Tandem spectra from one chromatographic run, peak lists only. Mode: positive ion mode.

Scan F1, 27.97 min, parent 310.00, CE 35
> 175.05 3
> 177.01 6
> 180.14 3
> 201.99 9
> 203.95 18
> 208.07 5
> 209.18 7
> 210.06 3
> 211.18 3
> 225.09 2
> 239.97 3
> 244.05 27
> 245.09 6
> 246.06 58
> 247.17 8
> 267.92 53
> 281.99 100

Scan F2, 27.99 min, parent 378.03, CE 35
> 309.96 100

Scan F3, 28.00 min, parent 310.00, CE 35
> 175.08 3
> 176.97 6
> 180.17 2
> 202.04 10
> 203.97 19
> 208.09 5
> 209.07 6
> 210.12 3
> 211.05 3
> 225.03 3
> 239.97 3
> 244.08 29
> 245.19 6
> 246.07 57
> 247.04 8
> 267.94 53
> 282.05 100

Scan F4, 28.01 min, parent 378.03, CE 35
> 309.97 100

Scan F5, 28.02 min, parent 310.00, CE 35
> 175.01 2
> 177.10 6
> 202.00 9
> 204.04 20
> 208.09 5
> 209.10 6
> 210.10 3
> 211.10 3
> 240.05 3
> 244.06 27
> 245.24 7
> 246.05 53
> 247.15 8
> 267.95 54
> 282.00 100

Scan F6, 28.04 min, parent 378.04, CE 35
> 309.96 100

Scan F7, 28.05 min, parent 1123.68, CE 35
> 863.53 2
> 898.59 2
> 994.61 7
> 1037.61 4
> 1065.61 100
> 1066.69 4
> 1095.62 4
> 1105.66 24

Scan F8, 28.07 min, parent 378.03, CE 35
> 309.98 100

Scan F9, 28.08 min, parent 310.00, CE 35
> 175.08 4
> 176.97 5
> 180.16 2
> 201.99 10
> 203.99 20
> 208.11 5
> 209.11 6
> 210.08 3
> 211.09 3
> 240.04 3
> 244.07 30
> 245.20 8
> 246.06 60
> 247.15 9
> 268.00 55
> 282.00 100

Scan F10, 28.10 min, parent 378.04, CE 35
> 309.97 100

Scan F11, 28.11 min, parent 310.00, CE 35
> 174.98 3
> 177.11 6
> 180.17 2
> 201.99 10
> 204.09 19
> 208.08 4
> 209.06 6
> 210.09 3
> 211.16 3
> 240.03 3
> 244.08 29
> 245.17 9
> 246.05 56
> 247.07 8
> 267.93 52
> 282.03 100

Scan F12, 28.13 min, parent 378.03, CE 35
> 309.97 100

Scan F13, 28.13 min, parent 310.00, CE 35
> 175.05 3
> 177.09 5
> 180.12 3
> 202.02 10
> 204.07 18
> 208.09 5
> 209.09 6
> 210.06 3
> 211.05 4
> 224.92 3
> 240.05 3
> 244.08 30
> 245.18 6
> 246.07 58
> 247.04 9
> 267.91 54
> 282.01 100

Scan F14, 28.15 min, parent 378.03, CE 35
> 309.96 100

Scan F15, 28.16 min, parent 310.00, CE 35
> 174.98 3
> 176.96 5
> 180.18 2
> 201.97 9
> 203.96 19
> 208.08 4
> 209.15 7
> 210.10 2
> 211.09 3
> 224.97 2
> 239.96 3
> 244.02 28
> 245.20 7
> 246.07 54
> 247.08 8
> 267.91 53
> 281.98 100

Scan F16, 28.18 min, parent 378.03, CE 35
> 309.96 100

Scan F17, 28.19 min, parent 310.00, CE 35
> 175.02 3
> 177.08 6
> 202.01 10
> 204.02 19
> 208.07 5
> 209.11 6
> 210.07 3
> 211.17 3
> 224.95 2
> 239.96 3
> 244.07 30
> 245.08 6
> 246.06 62
> 247.13 8
> 267.92 55
> 282.02 100

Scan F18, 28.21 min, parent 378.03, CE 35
> 309.95 100

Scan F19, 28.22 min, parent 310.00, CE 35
> 174.93 3
> 176.97 6
> 180.16 2
> 201.96 9
> 204.06 17
> 208.07 5
> 209.13 6
> 210.15 3
> 211.19 3
> 225.06 2
> 239.98 3
> 244.05 28
> 245.21 8
> 246.06 54
> 247.14 7
> 267.94 52
> 281.98 100

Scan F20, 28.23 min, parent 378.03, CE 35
> 309.95 100

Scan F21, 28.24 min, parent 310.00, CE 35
> 175.08 3
> 177.00 5
> 180.08 2
> 202.04 10
> 204.04 19
> 208.09 5
> 209.09 7
> 210.08 3
> 211.14 3
> 224.96 2
> 239.97 3
> 244.09 29
> 245.17 6
> 246.08 58
> 247.08 9
> 267.92 52
> 282.03 100

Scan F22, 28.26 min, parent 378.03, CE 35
> 309.99 100

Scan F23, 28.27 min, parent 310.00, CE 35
> 175.01 4
> 177.01 5
> 201.99 10
> 203.98 19
> 208.09 5
> 209.07 6
> 210.07 3
> 211.05 3
> 239.97 3
> 244.07 29
> 245.15 6
> 246.08 62
> 247.05 9
> 267.89 54
> 282.07 100

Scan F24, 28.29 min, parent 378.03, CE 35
> 309.99 100

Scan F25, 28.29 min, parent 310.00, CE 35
> 175.05 3
> 176.94 6
> 180.07 2
> 202.00 9
> 204.06 19
> 208.15 6
> 209.12 5
> 210.11 3
> 211.10 3
> 224.93 2
> 240.03 3
> 244.04 29
> 245.19 6
> 246.07 59
> 247.06 8
> 267.90 52
> 282.01 100

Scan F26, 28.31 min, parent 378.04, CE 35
> 309.97 100

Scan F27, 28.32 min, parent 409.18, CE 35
> 185.16 13
> 201.08 21
> 203.07 100
> 219.12 22
> 229.17 7
> 231.19 7
> 247.16 19
> 260.96 3
> 289.17 13
> 319.12 8
> 349.26 17
> 363.23 2
> 391.40 8

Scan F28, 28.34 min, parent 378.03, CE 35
> 309.96 100

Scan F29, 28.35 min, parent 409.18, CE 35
> 185.13 9
> 201.10 21
> 203.06 100
> 219.11 18
> 229.23 4
> 231.25 6
> 247.13 16
> 289.18 6
> 319.29 8
> 347.17 2
> 349.29 16
> 391.30 4

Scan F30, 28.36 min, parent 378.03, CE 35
> 309.97 100

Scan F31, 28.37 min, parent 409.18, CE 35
> 185.04 14
> 201.01 22
> 203.07 100
> 219.13 8
> 228.98 7
> 231.22 6
> 247.22 23
> 261.24 2
> 289.23 8
> 319.22 8
> 349.16 19
> 363.01 2
> 391.21 6

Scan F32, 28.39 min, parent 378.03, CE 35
> 309.98 100

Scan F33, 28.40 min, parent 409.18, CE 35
> 185.11 19
> 201.10 22
> 203.01 100
> 219.16 8
> 229.22 7
> 231.26 11
> 247.22 22
> 289.19 7
> 319.17 9
> 349.27 12
> 391.27 10

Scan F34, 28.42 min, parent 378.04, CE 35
> 309.95 100

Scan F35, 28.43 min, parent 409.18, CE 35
> 185.11 12
> 200.99 25
> 203.13 100
> 219.12 5
> 229.22 9
> 231.07 10
> 247.15 25
> 289.21 7
> 319.18 6
> 349.17 16
> 363.03 2
> 379.09 3
> 391.09 7
> 400.32 2

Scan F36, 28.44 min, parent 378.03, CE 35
> 309.96 100

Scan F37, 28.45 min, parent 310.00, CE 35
> 174.97 3
> 176.96 6
> 201.98 9
> 203.96 19
> 208.10 5
> 209.11 6
> 210.12 2
> 211.16 3
> 225.02 2
> 239.97 3
> 244.03 27
> 245.21 7
> 246.07 53
> 247.15 8
> 267.99 52
> 281.96 100

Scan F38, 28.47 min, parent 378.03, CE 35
> 309.97 100

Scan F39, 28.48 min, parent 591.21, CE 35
> 175.15 4
> 185.15 3
> 219.05 3
> 232.14 5
> 337.15 9
> 338.07 7
> 351.21 34
> 363.22 16
> 365.21 14
> 381.13 18
> 399.27 6
> 429.17 100
> 529.22 3
> 543.25 8
> 559.42 3
> 560.14 19
> 561.20 56
> 573.19 7

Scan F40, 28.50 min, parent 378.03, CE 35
> 309.97 100

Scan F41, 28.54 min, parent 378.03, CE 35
> 309.96 100

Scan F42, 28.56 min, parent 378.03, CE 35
> 309.96 100

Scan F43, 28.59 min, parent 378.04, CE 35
> 309.95 100

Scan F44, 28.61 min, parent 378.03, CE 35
> 310.00 100

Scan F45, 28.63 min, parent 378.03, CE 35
> 309.96 100

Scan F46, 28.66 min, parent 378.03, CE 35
> 309.94 100

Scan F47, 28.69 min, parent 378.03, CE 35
> 309.99 100

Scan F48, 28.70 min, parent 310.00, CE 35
> 174.97 4
> 177.09 5
> 180.05 2
> 201.99 10
> 204.00 19
> 208.07 5
> 209.09 7
> 210.09 2
> 211.13 3
> 240.01 3
> 244.05 30
> 245.23 7
> 246.06 55
> 247.13 8
> 268.02 54
> 281.98 100

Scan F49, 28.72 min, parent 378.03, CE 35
> 309.97 100

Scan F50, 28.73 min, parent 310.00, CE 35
> 174.97 3
> 177.07 6
> 180.13 2
> 201.99 10
> 204.03 19
> 208.09 5
> 209.11 7
> 210.10 3
> 211.14 3
> 225.03 2
> 239.96 3
> 244.07 29
> 245.19 8
> 246.07 57
> 247.08 8
> 267.92 54
> 281.98 100

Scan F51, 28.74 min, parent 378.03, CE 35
> 309.95 100

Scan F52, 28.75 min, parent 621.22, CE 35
> 205.08 5
> 232.16 3
> 249.11 3
> 367.12 5
> 368.12 4
> 381.16 29
> 393.22 10
> 395.12 13
> 411.12 11
> 429.28 6
> 459.15 100
> 589.49 2
> 590.19 7
> 591.23 29
> 603.23 2

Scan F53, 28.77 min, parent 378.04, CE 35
> 310.00 100

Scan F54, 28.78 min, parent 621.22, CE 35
> 205.06 4
> 232.12 3
> 249.13 2
> 367.13 5
> 368.09 3
> 381.14 26
> 393.22 8
> 395.13 13
> 411.25 8
> 429.24 6
> 459.14 100
> 589.49 3
> 590.19 7
> 591.23 30
> 603.32 2

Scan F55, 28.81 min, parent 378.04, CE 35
> 310.00 100

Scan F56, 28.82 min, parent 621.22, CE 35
> 205.14 4
> 232.09 3
> 249.18 2
> 367.15 5
> 368.11 3
> 381.13 27
> 393.15 10
> 395.12 12
> 411.16 11
> 429.20 6
> 459.17 100
> 589.33 2
> 590.16 8
> 591.25 29
> 603.27 2

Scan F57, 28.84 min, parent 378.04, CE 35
> 309.93 100

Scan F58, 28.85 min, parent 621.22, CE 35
> 205.07 5
> 232.12 3
> 249.09 2
> 367.15 5
> 368.17 3
> 381.17 28
> 393.14 9
> 395.26 14
> 411.16 10
> 429.28 5
> 459.17 100
> 589.44 3
> 590.19 8
> 591.22 32
> 603.22 3

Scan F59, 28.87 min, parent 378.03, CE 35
> 309.99 100

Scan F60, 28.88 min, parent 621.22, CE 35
> 205.15 4
> 232.10 3
> 249.18 3
> 367.16 6
> 368.13 3
> 381.15 25
> 393.18 11
> 395.21 14
> 411.18 10
> 429.17 6
> 459.18 100
> 573.22 2
> 589.99 9
> 591.22 31

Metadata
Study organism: Hevea brasiliensis
Instrument: LTQ-FT (Thermo Fisher Scientific)
Sample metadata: isolate: KDRI2022_MSR1_SSP002; organism: Hevea brasiliensis; tissue: leaf
Dataset: Hevea brasiliensis leaf metabolite analysis
